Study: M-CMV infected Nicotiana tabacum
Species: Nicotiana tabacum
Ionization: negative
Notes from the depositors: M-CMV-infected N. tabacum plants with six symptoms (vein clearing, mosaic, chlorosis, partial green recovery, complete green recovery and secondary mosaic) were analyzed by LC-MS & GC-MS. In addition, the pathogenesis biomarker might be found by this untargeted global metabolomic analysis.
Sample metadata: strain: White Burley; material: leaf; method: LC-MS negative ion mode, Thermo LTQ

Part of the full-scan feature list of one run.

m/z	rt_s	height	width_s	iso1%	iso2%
273.1	214	9.3e2	6	-	-
604.4	214	8.9e2	4	-	-
288.8	214	1.3e3	3	-	-
263.0	214	1.3e3	2	-	-
429.4	214	1.1e3	5	-	-
510.8	214	9.5e2	2	-	-
597.7	214	8.5e2	6	-	-
303.2	215	2.2e3	2	-	-
314.3	215	1.3e3	3	-	-
577.5	215	1.0e3	3	-	-
485.5	215	7.4e2	8	-	-
435.3	215	2.8e3	3	42	-
518.4	215	1.3e3	3	-	-
585.1	215	1.2e3	2	-	-
645.7	215	7.8e2	3	-	-
454.2	215	7.2e2	8	-	-
661.1	215	7.2e2	5	-	-
341.2	216	3.6e3	3	26	-
573.5	216	2.8e3	2	32	-
507.4	216	2.3e3	2	44	-
731.2	216	1.4e3	3	-	-
192.2	216	1.1e3	7	-	-
520.1	216	1.0e3	3	50	-
287.0	216	9.9e2	3	-	-
389.1	216	8.9e2	13	-	-
434.6	216	8.5e2	5	-	-
541.1	216	8.5e2	3	-	-
189.1	216	4.8e3	2	-	-
286.2	216	2.7e3	2	-	-
387.5	216	1.1e3	3	-	-
490.6	216	1.1e3	8	-	-
536.4	216	9.2e2	4	-	-
508.2	216	8.8e2	3	-	-
402.9	216	8.1e2	3	-	-
869.4	216	7.4e2	10	-	-
622.4	216	7.3e2	7	-	-
197.1	217	1.9e3	3	-	-
535.3	217	1.4e3	4	-	-
983.3	217	1.2e3	6	52	-
523.4	217	9.7e2	4	-	-
